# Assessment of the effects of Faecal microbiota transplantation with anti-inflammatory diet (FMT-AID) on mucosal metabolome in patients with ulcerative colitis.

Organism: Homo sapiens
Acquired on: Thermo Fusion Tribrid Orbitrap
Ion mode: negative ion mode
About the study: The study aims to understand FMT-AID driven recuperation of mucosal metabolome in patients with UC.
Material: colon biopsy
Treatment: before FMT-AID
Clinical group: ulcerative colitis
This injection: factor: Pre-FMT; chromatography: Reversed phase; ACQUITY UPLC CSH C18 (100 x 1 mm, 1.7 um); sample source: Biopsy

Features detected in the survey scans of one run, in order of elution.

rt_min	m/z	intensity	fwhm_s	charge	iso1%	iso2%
10.39	297.1436	2.7e4	47	-	-	-
10.39	582.3784	2.4e4	7	-	-	-
10.39	511.3049	1.5e4	33	-	-	-
10.42	291.1606	2.5e5	12	1	16	-
10.42	540.3319	8.7e4	19	1	30	-
10.42	116.9301	2.7e4	24	-	-	-
10.42	764.5612	2.3e4	36	-	-	-
10.42	287.2230	1.6e4	7	-	-	-
10.42	88.0403	1.3e4	30	-	-	-
10.45	397.2365	2.2e5	11	1	22	-
10.45	355.2050	1.8e5	5	1	19	30
10.45	429.1745	1.6e5	11	1	23	-
10.45	267.1968	1.3e5	12	1	17	-
10.45	828.7106	1.2e5	7	1	70	-
10.45	419.1538	1.2e5	5	-	-	-
10.45	402.1509	1.0e5	5	-	-	-
10.45	455.2036	7.1e4	7	-	-	-
10.45	377.1870	6.2e4	7	-	-	-
10.45	404.2060	5.0e4	5	-	-	-
10.45	838.7314	4.9e4	9	1	59	-
10.45	465.2243	3.8e4	9	-	-	-
10.45	458.1776	2.9e4	11	-	-	-
10.45	114.0560	2.2e4	133	-	-	-
10.45	851.5653	1.8e4	24	-	-	-
10.45	100.9260	1.4e4	42	-	-	-
10.45	159.0662	1.2e4	37	-	-	-
10.48	494.3264	1.5e5	11	1	27	-
10.48	567.3813	1.2e5	5	-	-	-
10.48	319.2395	8.8e4	7	-	-	-
10.48	319.2165	6.5e4	7	-	-	-
10.48	566.2510	5.2e4	5	-	-	-
10.48	411.2160	4.9e4	7	-	-	-
10.48	743.4145	4.8e4	7	-	-	-
10.48	477.1801	3.5e4	9	-	-	-
10.48	478.2851	2.3e4	26	-	-	-
10.48	550.3160	1.4e4	26	-	-	-
10.51	512.3003	2.3e5	7	1	23	-
10.51	474.2636	9.0e4	11	1	25	-
10.51	514.3313	2.0e4	9	-	-	-
10.51	751.5344	1.5e4	30	-	-	-
10.54	640.4266	2.3e5	30	1	41	10
10.54	323.1717	2.2e5	7	-	-	-
10.54	243.1969	1.7e5	7	-	-	-
10.54	452.2793	6.9e4	16	-	-	-
10.54	283.2284	6.6e4	14	-	-	-
10.54	653.3462	5.2e4	11	-	-	-
10.54	763.5623	4.7e4	23	-	-	-
10.54	424.2481	3.6e4	11	-	-	-
10.54	148.9389	1.6e4	31	-	-	-
10.57	525.3038	1.2e5	50	-	-	-
10.57	315.1971	1.1e5	9	-	-	-
10.57	552.3688	8.8e4	9	1	24	-
10.57	383.3176	6.9e4	18	1	23	-
10.57	750.5876	5.4e4	19	1	24	-
10.57	562.3161	4.6e4	9	-	-	-
10.57	365.2319	4.0e4	9	-	-	-
10.57	586.3164	3.8e4	11	-	-	-
10.57	564.3457	2.5e4	18	-	-	-
10.57	593.4919	2.1e4	21	-	-	-
10.57	714.5539	1.8e4	9	-	-	-
10.57	816.5341	1.5e4	11	-	-	-
10.60	389.2320	9.1e4	7	-	-	-
10.60	285.2441	8.8e4	12	-	-	-
10.60	566.3481	8.3e4	12	1	34	-
10.60	416.3393	8.0e4	10	-	-	-
10.60	372.3129	8.0e4	9	-	-	-
10.60	502.2954	6.3e4	16	1	33	-
10.60	788.5471	3.7e4	23	1	54	-
10.60	510.2831	1.9e4	44	-	-	-
10.60	650.4424	1.8e4	7	-	-	-
10.60	792.5344	1.6e4	10	-	-	-
10.60	790.5640	1.5e4	10	-	-	-
10.60	659.5160	1.4e4	9	-	-	-
10.60	276.1723	1.4e4	30	-	-	-
10.60	516.3195	1.4e4	7	-	-	-
10.60	820.6518	1.4e4	19	-	-	-
10.60	437.2685	1.3e4	12	-	-	-
10.62	437.2923	9.2e4	9	-	-	-
10.62	413.2322	7.0e4	7	-	-	-
10.62	532.3793	1.6e4	9	-	-	-
10.65	464.2966	1.2e5	9	-	-	-
10.65	600.2917	6.0e4	7	-	-	-
10.65	522.2747	3.8e4	7	-	-	-
10.68	544.4516	2.3e5	32	1	35	30
10.68	305.1767	1.9e5	14	1	18	-
10.68	405.1750	1.9e5	9	1	19	-
10.68	418.3106	1.4e5	11	1	23	34
10.68	335.2965	6.2e4	16	-	-	-
10.68	428.3392	5.9e4	9	-	-	-
10.68	445.3295	5.5e4	11	-	-	-
10.68	305.2588	3.1e4	7	-	-	-
10.68	251.0928	2.8e4	105	-	-	-
10.68	441.2244	2.8e4	7	-	-	-
10.68	503.2661	2.6e4	64	-	-	-
10.68	130.9464	2.5e4	21	-	-	-
10.68	453.1805	1.9e4	11	-	-	-
10.68	195.1392	1.5e4	18	-	-	-
10.71	447.3341	1.6e5	9	1	22	-
10.71	496.3426	1.5e5	12	1	24	-
10.71	209.0949	1.3e5	136	-	-	-
10.71	293.2130	1.1e5	7	-	-	-
10.71	239.0600	1.0e5	11	-	-	-
10.71	265.1575	9.7e4	127	-	-	-
10.71	403.1647	8.8e4	14	1	21	37
10.71	442.1677	8.7e4	11	-	-	-
10.71	333.1845	8.6e4	9	-	-	-
10.71	373.2370	8.3e4	12	-	-	-
10.71	592.2674	8.0e4	12	-	-	-
10.71	594.3974	7.8e4	9	1	45	-
10.71	395.2450	6.1e4	5	-	-	-
10.71	353.1649	5.7e4	9	-	-	-
10.71	374.1330	5.6e4	9	-	-	-
10.71	391.2089	4.6e4	11	-	-	-
10.71	365.3435	4.3e4	12	-	-	-
10.71	471.2972	4.2e4	11	-	-	-
10.71	511.4745	3.8e4	7	-	-	-
10.71	400.1569	3.8e4	11	-	-	-
10.71	100.9348	3.2e4	21	-	-	-
10.71	644.4134	3.0e4	7	-	-	-
10.71	145.9235	2.6e4	54	-	-	-
10.71	309.1709	2.6e4	18	-	-	-
10.71	385.1928	2.5e4	21	-	-	-
10.71	593.4076	2.5e4	14	-	-	-
10.71	339.1739	2.1e4	75	-	-	-
10.71	287.2236	2.1e4	9	-	-	-
10.71	428.1888	2.0e4	9	-	-	-
10.71	652.4029	1.7e4	7	-	-	-
10.74	301.2390	1.6e5	11	1	20	-
10.74	494.3268	1.5e5	9	-	-	-
10.74	600.2052	1.4e5	12	1	31	-
10.74	323.2211	9.3e4	12	1	20	-
10.74	429.1751	7.7e4	9	-	-	-
10.74	544.2680	5.9e4	16	-	-	-
10.74	277.1451	5.2e4	11	-	-	-
10.74	636.2546	5.0e4	7	-	-	-
10.74	558.2390	3.9e4	7	-	-	-
10.74	125.0696	3.5e4	7	-	-	-
10.74	199.1706	2.9e4	7	-	-	-
10.74	576.2049	2.2e4	11	-	-	-
10.74	369.2143	2.1e4	7	-	-	-
10.74	285.1266	2.0e4	131	-	-	-
10.74	257.1399	1.8e4	16	-	-	-
10.74	165.0194	1.4e4	37	-	-	-
10.74	116.9315	1.3e4	12	-	-	-
10.77	317.2128	1.8e5	7	-	-	-
10.77	397.2371	1.3e5	9	1	24	-
10.77	243.1970	1.0e5	9	-	-	-
10.77	285.2593	4.8e4	7	-	-	-
10.77	526.3160	4.7e4	11	-	-	-
10.77	321.2206	2.5e4	100	-	-	-
10.77	131.9156	1.6e4	21	-	-	-
10.77	180.0304	1.6e4	12	-	-	-
10.77	325.1962	1.6e4	34	-	-	-
10.77	249.1137	1.6e4	16	-	-	-
10.80	774.4207	1.2e5	7	-	-	-
10.80	313.2389	1.1e5	9	-	-	-
10.80	436.3443	1.1e5	7	-	-	-
10.80	562.3896	6.4e4	14	1	28	-
10.80	239.1292	4.9e4	41	-	-	-
10.80	383.2368	4.1e4	9	-	-	-
10.80	351.1871	3.5e4	11	-	-	-
10.80	532.3423	2.9e4	7	-	-	-
10.80	294.1838	1.4e4	25	-	-	-
10.83	747.4018	2.5e5	7	1	43	22
10.83	554.3844	2.5e5	7	1	27	-
10.83	333.2209	2.2e5	10	1	18	28
10.83	489.2621	1.8e5	7	-	-	-
10.83	415.2478	1.1e5	7	-	-	-
10.83	519.2534	1.0e5	7	-	-	-
10.83	277.1811	3.8e4	12	-	-	-
10.83	521.2503	3.0e4	7	-	-	-
10.83	403.3074	2.7e4	9	-	-	-
10.83	578.3035	2.5e4	11	-	-	-
10.83	480.3009	1.9e4	18	-	-	-
10.83	112.9874	1.5e4	7	-	-	-
10.86	709.4091	1.0e5	7	-	-	-
10.86	614.3483	1.0e5	5	1	31	-
10.86	632.3201	6.4e4	12	-	-	-
10.86	554.3038	4.5e4	11	-	-	-
10.86	284.2238	2.8e4	12	-	-	-
10.86	767.5495	2.4e4	10	-	-	-
10.89	594.2829	1.9e5	5	1	25	-
10.89	528.2751	1.1e5	7	-	-	-
10.89	367.2474	9.8e4	12	1	18	-
10.92	590.3481	1.1e5	7	1	37	-
10.92	635.4809	6.6e4	5	-	-	-
10.92	534.3199	4.6e4	14	-	-	-
10.92	329.2702	4.4e4	14	-	-	-
10.92	552.3319	3.0e4	7	-	-	-
10.92	382.1826	1.7e4	9	-	-	-
10.92	790.5625	1.6e4	10	-	-	-
10.92	148.9390	1.3e4	10	-	-	-
10.95	666.4425	2.0e5	30	1	51	-
10.95	295.2285	1.4e5	9	-	-	-
10.95	385.3120	8.9e4	14	1	32	-
10.95	275.1691	8.7e4	140	-	-	-
10.95	570.2827	7.3e4	7	-	-	-
10.95	572.4634	6.8e4	25	1	44	-
10.95	249.1863	6.7e4	7	-	-	-
10.95	464.2796	4.6e4	9	-	-	-
